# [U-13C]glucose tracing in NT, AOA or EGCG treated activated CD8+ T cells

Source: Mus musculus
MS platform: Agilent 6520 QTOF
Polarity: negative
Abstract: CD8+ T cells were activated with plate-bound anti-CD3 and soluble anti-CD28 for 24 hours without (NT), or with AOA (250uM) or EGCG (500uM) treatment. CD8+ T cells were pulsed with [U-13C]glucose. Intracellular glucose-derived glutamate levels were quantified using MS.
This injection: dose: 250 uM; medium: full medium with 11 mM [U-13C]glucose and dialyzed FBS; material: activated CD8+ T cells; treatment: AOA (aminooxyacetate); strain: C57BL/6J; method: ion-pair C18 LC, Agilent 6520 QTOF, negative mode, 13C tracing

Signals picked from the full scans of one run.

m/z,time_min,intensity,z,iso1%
249.981,2.48,1.2e3,-,-
433.008,2.48,1.5e3,-,-
276.997,2.49,2.5e3,1,15
287.002,2.49,1.8e3,-,-
351.003,2.49,1.6e3,-,-
419.013,2.49,1.6e3,-,-
415.008,2.49,1.4e3,-,-
159.008,2.49,1.3e3,-,-
310.998,2.49,1.4e3,-,-
377.000,2.49,1.4e3,-,-
347.001,2.49,1.3e3,-,-
485.008,2.49,1.2e3,-,-
353.001,2.49,1.6e3,-,-
365.009,2.49,1.4e3,-,-
259.001,2.50,3.1e3,1,17
357.002,2.50,2.1e3,-,-
250.999,2.50,1.6e3,-,-
335.004,2.50,1.5e3,-,-
326.998,2.50,1.7e3,-,-
223.013,2.50,1.6e3,-,-
441.003,2.50,1.3e3,-,-
359.002,2.51,1.9e3,-,-
246.998,2.51,1.6e3,-,-
315.005,2.51,1.4e3,-,-
451.011,2.51,1.3e3,-,-
253.002,2.51,1.2e3,-,-
341.002,2.51,2.6e3,1,13
264.995,2.51,2.1e3,-,-
393.002,2.51,1.6e3,-,-
337.005,2.51,1.6e3,-,-
407.003,2.51,1.5e3,-,-
283.001,2.51,1.5e3,-,-
207.002,2.51,1.4e3,-,-
328.994,2.51,1.3e3,-,-
226.993,2.51,3.8e3,-,-
274.994,2.51,1.7e3,-,-
439.008,2.51,1.3e3,-,-
241.005,2.52,2.4e3,-,-
323.006,2.52,2.4e3,-,-
361.000,2.52,1.9e3,-,-
301.001,2.52,1.9e3,-,-
307.003,2.52,1.6e3,-,-
401.004,2.52,1.5e3,-,-
397.002,2.52,1.4e3,-,-
236.992,2.52,1.3e3,-,-
325.001,2.52,1.8e3,-,-
445.005,2.52,1.3e3,-,-
377.004,2.52,1.3e3,-,-
429.006,2.52,1.3e3,-,-
415.013,2.52,1.2e3,-,-
387.011,2.53,1.7e3,-,-
366.999,2.53,1.5e3,-,-
375.001,2.53,1.7e3,-,-
373.004,2.53,2.4e3,-,-
268.995,2.54,2.1e3,-,-
337.010,2.54,1.6e3,-,-
313.003,2.54,1.4e3,-,-
369.003,2.54,1.7e3,-,-
385.001,2.54,1.4e3,-,-
223.008,2.54,1.3e3,-,-
246.995,2.55,1.6e3,-,-
197.963,2.55,2.6e3,-,-
358.998,2.55,1.9e3,-,-
315.001,2.55,1.4e3,-,-
391.000,2.55,2.0e3,-,-
249.976,2.55,1.3e3,-,-
299.001,2.56,1.4e3,-,-
134.894,2.56,2.1e3,-,-
437.004,2.56,1.4e3,-,-
339.001,2.57,2.0e3,-,-
437.010,2.57,1.7e3,-,-
367.002,2.57,1.4e3,-,-
421.006,2.57,1.6e3,-,-
192.995,2.57,1.4e3,-,-
363.007,2.57,1.3e3,-,-
394.999,2.58,1.4e3,-,-
230.996,2.58,1.4e3,-,-
380.999,2.58,1.4e3,-,-
283.004,2.58,1.3e3,-,-
413.004,2.58,1.2e3,-,-
278.990,2.59,1.7e3,-,-
337.009,2.59,1.5e3,-,-
345.002,2.59,1.5e3,-,-
431.006,2.59,1.4e3,-,-
212.994,2.59,1.3e3,-,-
299.000,2.60,1.5e3,-,-
395.004,2.60,1.3e3,-,-
317.002,2.60,1.4e3,-,-
311.001,2.60,1.3e3,-,-
467.004,2.60,1.3e3,-,-
425.004,2.60,1.2e3,-,-
378.995,2.60,1.5e3,-,-
256.998,2.60,1.5e3,-,-
361.001,2.61,1.6e3,-,-
349.003,2.61,1.6e3,-,-
343.002,2.62,2.2e3,-,-
393.000,2.62,1.7e3,-,-
162.992,2.62,1.5e3,-,-
443.000,2.62,1.3e3,-,-
246.998,2.63,1.9e3,-,-
